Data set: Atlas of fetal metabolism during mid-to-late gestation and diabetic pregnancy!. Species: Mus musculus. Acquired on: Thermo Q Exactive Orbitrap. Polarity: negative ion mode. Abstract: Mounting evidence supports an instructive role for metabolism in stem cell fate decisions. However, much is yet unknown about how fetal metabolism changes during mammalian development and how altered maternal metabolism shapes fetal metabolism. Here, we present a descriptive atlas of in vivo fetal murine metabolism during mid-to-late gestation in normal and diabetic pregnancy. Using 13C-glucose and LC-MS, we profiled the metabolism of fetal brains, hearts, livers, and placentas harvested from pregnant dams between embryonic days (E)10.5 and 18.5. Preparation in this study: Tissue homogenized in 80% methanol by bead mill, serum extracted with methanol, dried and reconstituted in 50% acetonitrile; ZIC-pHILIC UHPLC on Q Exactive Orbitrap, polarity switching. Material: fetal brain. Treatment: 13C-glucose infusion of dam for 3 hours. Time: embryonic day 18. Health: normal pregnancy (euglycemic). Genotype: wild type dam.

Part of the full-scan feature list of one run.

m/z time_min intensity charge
319.076 7.46 1.2e5 -
73.567 7.46 1.1e5 -
238.018 7.46 1.1e5 -
808.164 7.46 1.1e5 -
838.127 7.46 1.0e5 -
350.983 7.46 9.5e4 -
180.064 7.46 7.2e4 -
85.999 7.46 5.4e4 -
380.069 7.46 5.3e4 -
365.132 7.51 1.6e5 -
167.041 7.51 1.4e5 -
145.106 7.51 1.2e5 -
150.076 7.51 1.0e5 -
125.033 7.51 9.3e4 -
298.111 7.51 6.7e4 -
174.838 7.51 6.5e4 -
187.106 7.51 4.6e4 -
323.071 7.51 4.5e4 -
321.043 7.51 4.4e4 -
471.101 7.56 1.6e5 -
188.101 7.56 9.8e4 -
322.019 7.56 8.4e4 -
145.073 7.56 7.3e4 -
321.128 7.56 6.7e4 -
163.059 7.56 4.8e4 -
384.047 7.56 3.2e4 -
175.006 7.61 2.1e5 -
378.069 7.61 1.2e5 -
220.071 7.61 6.7e4 -
306.127 7.61 6.5e4 -
221.075 7.61 5.4e4 -
196.027 7.61 5.4e4 -
218.028 7.61 3.6e4 -
238.106 7.61 3.5e4 -
166.020 7.61 3.0e4 -
174.994 7.66 2.1e5 -
218.065 7.66 2.0e5 -
766.102 7.66 1.4e5 -
272.087 7.66 1.4e5 -
133.050 7.66 1.3e5 -
254.696 7.66 1.2e5 -
219.068 7.66 6.4e4 -
135.539 7.66 5.5e4 -
313.126 7.71 1.9e5 -
292.078 7.71 1.6e5 -
264.107 7.71 1.6e5 -
328.056 7.71 1.3e5 -
339.061 7.71 1.2e5 -
393.045 7.71 1.2e5 -
253.000 7.71 1.2e5 -
481.097 7.71 1.0e5 -
76.519 7.71 7.0e4 -
129.539 7.71 6.6e4 -
265.018 7.71 5.2e4 -
171.075 7.71 3.4e4 -
182.944 7.71 2.8e4 -
307.112 7.76 2.1e5 -
323.079 7.76 1.9e5 -
324.082 7.76 1.8e5 -
148.031 7.76 1.7e5 -
328.125 7.76 1.6e5 -
340.076 7.76 1.6e5 -
74.023 7.76 1.6e5 -
353.070 7.76 1.4e5 -
306.134 7.76 1.4e5 -
182.936 7.76 1.3e5 -
225.097 7.76 1.1e5 -
444.168 7.76 9.2e4 -
358.088 7.76 6.7e4 -
236.028 7.76 5.5e4 -
355.076 7.76 5.3e4 -
295.091 7.76 4.8e4 -
238.125 7.76 3.7e4 -
166.016 7.76 3.5e4 -
306.003 7.76 3.2e4 -
324.091 7.76 2.9e4 -
186.112 7.76 2.5e4 -
320.060 7.80 1.3e5 -
99.043 7.80 1.2e5 -
214.014 7.80 1.0e5 -
96.957 7.80 9.8e4 -
429.101 7.80 9.7e4 -
704.192 7.80 9.6e4 -
191.064 7.80 8.0e4 -
341.080 7.80 7.5e4 -
289.068 7.80 6.3e4 -
406.072 7.80 5.9e4 -
276.108 7.80 5.7e4 -
170.044 7.80 4.6e4 -
102.043 7.80 4.5e4 -
322.066 7.80 4.1e4 -
144.064 7.80 4.0e4 -
296.060 7.80 3.8e4 -
361.099 7.85 1.9e5 -
148.044 7.85 1.5e5 -
146.051 7.85 1.2e5 -
244.018 7.85 9.6e4 -
146.020 7.85 8.9e4 -
293.097 7.85 8.4e4 -
544.163 7.85 8.1e4 -
363.105 7.85 8.0e4 -
362.102 7.85 8.0e4 -
170.032 7.85 7.3e4 -
477.164 7.85 7.0e4 -
204.049 7.85 6.8e4 -
146.030 7.85 6.8e4 -
180.950 7.85 5.9e4 -
727.228 7.85 5.7e4 -
140.010 7.85 5.5e4 -
84.044 7.85 5.4e4 -
315.078 7.85 5.0e4 -
317.085 7.85 4.8e4 -
357.131 7.85 4.6e4 -
295.103 7.85 4.6e4 -
215.044 7.85 4.4e4 -
157.048 7.85 4.3e4 -
316.082 7.85 4.1e4 -
292.065 7.85 4.1e4 -
349.117 7.85 4.1e4 -
266.039 7.85 2.7e4 -
249.148 7.85 2.6e4 -
168.026 7.90 1.9e5 -
154.025 7.90 1.8e5 -
182.990 7.90 1.3e5 -
226.046 7.90 1.1e5 -
661.232 7.90 8.8e4 1
287.099 7.90 8.6e4 -
659.226 7.90 8.5e4 -
476.161 7.90 7.5e4 -
214.010 7.90 7.1e4 -
423.026 7.90 6.7e4 -
478.168 7.90 6.4e4 -
169.029 7.90 6.3e4 -
102.065 7.90 6.2e4 -
247.091 7.90 5.7e4 -
140.069 7.90 5.2e4 -
72.007 7.90 5.2e4 -
184.986 7.90 5.2e4 -
545.166 7.90 4.7e4 -
138.978 7.90 3.2e4 -
228.062 7.95 2.2e5 -
146.049 7.95 1.6e5 -
98.972 7.95 1.3e5 -
294.049 7.95 1.3e5 -
96.970 7.95 1.2e5 -
96.971 7.95 1.1e5 -
548.186 7.95 1.1e5 -
242.078 7.95 7.5e4 -
245.054 7.95 6.9e4 -
250.091 7.95 6.8e4 -
660.228 7.95 6.6e4 -
382.097 7.95 5.5e4 -
167.033 7.95 4.5e4 -
512.173 7.95 3.7e4 -
185.055 7.95 3.6e4 -
96.942 7.95 3.5e4 -
102.062 7.95 2.6e4 -
174.058 8.00 1.9e5 -
174.020 8.00 1.9e5 -
96.957 8.00 1.5e5 -
174.004 8.00 1.5e5 -
244.013 8.00 1.4e5 -
132.021 8.00 7.3e4 -
351.091 8.00 5.8e4 -
182.029 8.00 5.1e4 -
687.220 8.00 4.7e4 -
374.083 8.00 3.6e4 -
158.125 8.00 3.3e4 -
100.038 8.00 2.2e4 -
174.053 8.05 2.2e5 -
343.088 8.05 1.6e5 -
182.934 8.05 1.2e5 -
357.152 8.05 9.2e4 -
267.070 8.05 6.7e4 -
217.081 8.05 5.8e4 -
389.093 8.05 4.7e4 -
142.049 8.05 4.2e4 -
392.093 8.05 3.9e4 -
379.086 8.05 3.2e4 -
117.054 8.05 2.8e4 -
94.990 8.05 2.7e4 -
178.052 8.10 1.9e5 -
166.027 8.10 1.8e5 -
71.012 8.10 1.4e5 -
132.011 8.10 1.2e5 -
132.033 8.10 9.6e4 -
132.032 8.10 7.1e4 -
343.073 8.10 5.6e4 -
132.068 8.10 4.7e4 -
664.185 8.10 3.6e4 -
132.039 8.10 2.7e4 -
301.063 8.10 2.6e4 -
70.028 8.10 2.4e4 -
532.150 8.15 1.7e5 -
371.068 8.15 1.5e5 -
182.987 8.15 1.4e5 -
397.127 8.15 8.9e4 -
283.096 8.15 8.1e4 -
80.963 8.15 5.7e4 -
116.045 8.15 5.3e4 -
190.987 8.15 4.4e4 -
304.076 8.15 4.1e4 -
96.991 8.15 3.9e4 -
128.070 8.15 2.0e4 -
196.020 8.20 1.8e5 -
329.058 8.20 1.5e5 -
131.033 8.20 9.7e4 -
132.023 8.20 9.6e4 -
132.013 8.20 6.2e4 -
236.075 8.20 5.7e4 -
385.126 8.20 4.9e4 -
549.129 8.20 4.4e4 -
287.047 8.20 4.0e4 -
296.080 8.20 3.6e4 -
269.087 8.20 3.4e4 -
475.093 8.20 3.3e4 -
132.018 8.20 3.2e4 -
74.992 8.20 2.7e4 -
343.115 8.20 2.6e4 -
401.012 8.20 2.1e4 -
304.042 8.25 1.4e5 -
662.143 8.25 1.2e5 -
154.010 8.25 1.1e5 -
620.132 8.25 1.1e5 1
182.953 8.25 9.6e4 -
162.039 8.25 7.5e4 -
354.070 8.25 5.8e4 -
306.048 8.25 4.5e4 -
184.931 8.25 4.4e4 -
478.086 8.25 4.4e4 -
368.033 8.25 4.0e4 -
670.160 8.25 3.8e4 -
88.002 8.25 1.9e4 -
349.062 8.30 1.4e5 -
558.060 8.30 1.1e5 -
343.017 8.30 1.1e5 -
549.096 8.30 9.7e4 -
274.102 8.30 8.4e4 -
191.048 8.30 6.3e4 -
162.021 8.30 6.2e4 -
190.990 8.30 6.1e4 -
659.108 8.30 6.1e4 -
305.045 8.30 5.4e4 -
206.011 8.30 5.0e4 -
182.979 8.30 4.6e4 -
307.052 8.30 4.4e4 -
191.010 8.30 4.4e4 -
130.997 8.30 4.1e4 -
208.044 8.30 3.6e4 -
248.982 8.30 3.6e4 -
304.059 8.30 3.4e4 -
129.001 8.30 2.9e4 -
247.047 8.30 2.7e4 -
249.147 8.30 2.5e4 -
182.970 8.36 1.0e5 -
203.065 8.36 9.2e4 -
409.040 8.36 8.5e4 -
192.986 8.36 6.2e4 -
337.039 8.36 5.8e4 -
341.106 8.36 5.4e4 -
83.012 8.36 5.4e4 -
346.028 8.36 5.0e4 -
149.032 8.36 4.7e4 -
260.021 8.36 4.6e4 -
194.010 8.36 4.2e4 -
147.021 8.36 4.0e4 -
498.099 8.36 3.6e4 -
152.978 8.36 3.4e4 -
112.010 8.36 2.3e4 -
366.040 8.41 1.9e5 -
229.081 8.41 1.3e5 -
427.050 8.41 8.9e4 -
191.045 8.41 6.4e4 -
224.021 8.41 6.3e4 -
313.002 8.41 5.3e4 -
698.131 8.41 4.6e4 -
517.108 8.41 4.2e4 -
495.038 8.41 4.1e4 -
355.049 8.41 4.0e4 -
390.978 8.41 3.8e4 -
789.135 8.41 3.5e4 -
425.035 8.41 2.8e4 -
172.956 8.41 2.8e4 -
372.968 8.41 2.3e4 -
258.036 8.46 2.0e5 -
316.032 8.46 1.6e5 -
171.039 8.46 1.5e5 -
232.008 8.46 1.3e5 -
628.052 8.46 1.3e5 1
515.051 8.46 1.3e5 -
817.104 8.46 1.2e5 -
533.062 8.46 1.0e5 -
120.979 8.46 9.0e4 -
150.992 8.46 8.9e4 -
393.092 8.46 5.3e4 -
191.008 8.46 5.0e4 -
417.049 8.46 3.4e4 -
294.991 8.46 3.4e4 -
362.029 8.46 3.3e4 -
399.038 8.46 2.8e4 -
114.956 8.46 2.1e4 -
298.021 8.51 2.1e5 -
379.025 8.51 2.0e5 -
637.053 8.51 1.9e5 -
120.027 8.51 1.7e5 1
448.001 8.51 8.8e4 -
189.049 8.51 7.4e4 -
96.975 8.51 6.8e4 -
853.045 8.51 5.0e4 -
147.010 8.51 4.7e4 -
147.022 8.51 4.7e4 -
191.995 8.51 4.4e4 -
166.012 8.51 4.1e4 -
305.541 8.51 3.6e4 -
147.023 8.51 3.3e4 -
144.004 8.51 2.7e4 -
151.519 8.51 2.7e4 -
186.112 8.51 2.5e4 -
319.041 8.51 2.4e4 -
105.934 8.51 1.8e4 -
168.989 8.57 2.2e5 1
182.936 8.57 1.3e5 -
290.965 8.57 1.1e5 -
73.028 8.57 8.6e4 -
140.024 8.57 8.5e4 -
447.987 8.57 8.4e4 1
212.505 8.57 7.1e4 -
364.025 8.57 5.1e4 -
503.995 8.57 4.7e4 -
146.026 8.57 4.7e4 -
769.069 8.57 4.7e4 -
400.052 8.57 4.4e4 -
339.054 8.57 4.0e4 -
275.043 8.57 4.0e4 -
274.039 8.57 3.6e4 -
616.145 8.57 2.9e4 -
106.505 8.57 2.5e4 -
151.041 8.57 1.9e4 -
94.969 8.57 1.8e4 -
110.023 8.57 1.7e4 -
226.952 8.57 1.6e4 -
243.025 8.62 2.2e5 -
567.036 8.62 1.8e5 1
193.026 8.62 1.8e5 -
708.055 8.62 1.5e5 1
398.127 8.62 1.2e5 -
492.063 8.62 9.2e4 -
150.038 8.62 8.9e4 -
139.986 8.62 7.5e4 -
323.075 8.62 6.9e4 -
464.044 8.62 6.3e4 -
202.070 8.62 5.5e4 -
888.106 8.62 4.7e4 -
183.029 8.62 4.3e4 -
131.024 8.62 3.6e4 -
426.107 8.62 3.2e4 -
117.004 8.62 3.2e4 -
871.053 8.62 2.7e4 -
331.034 8.62 2.4e4 -
332.036 8.62 2.3e4 -
350.046 8.62 2.1e4 -
74.031 8.62 1.8e4 -
381.200 8.62 1.4e4 -
849.073 8.67 1.3e5 -
990.091 8.67 5.6e4 -
467.087 8.67 5.1e4 -
78.950 8.67 3.4e4 -
464.093 8.67 3.0e4 -
539.145 8.67 3.0e4 -
172.023 8.67 2.9e4 -
192.012 8.67 2.9e4 -
310.008 8.67 1.8e4 -
199.096 8.67 1.5e4 -
219.976 8.73 2.2e5 -
141.007 8.73 2.0e5 -
140.003 8.73 1.8e5 -
233.076 8.73 1.7e5 -
140.019 8.73 9.7e4 -
223.992 8.73 7.7e4 -
260.087 8.73 7.3e4 -
139.997 8.73 7.3e4 -
180.002 8.73 6.9e4 -
276.081 8.73 5.2e4 -
195.967 8.73 4.8e4 -
269.089 8.73 3.1e4 -
254.051 8.73 2.4e4 -
79.965 8.73 2.2e4 -
213.076 8.73 2.2e4 -
156.065 8.73 2.1e4 -
255.054 8.73 2.0e4 -
132.965 8.73 1.5e4 -
986.119 8.78 2.0e5 -
139.966 8.78 1.6e5 -
340.995 8.78 1.3e5 -
140.017 8.78 1.3e5 -
351.097 8.78 1.2e5 -
167.995 8.78 1.1e5 -
585.047 8.78 1.0e5 -
240.016 8.78 8.9e4 -
726.065 8.78 8.2e4 -
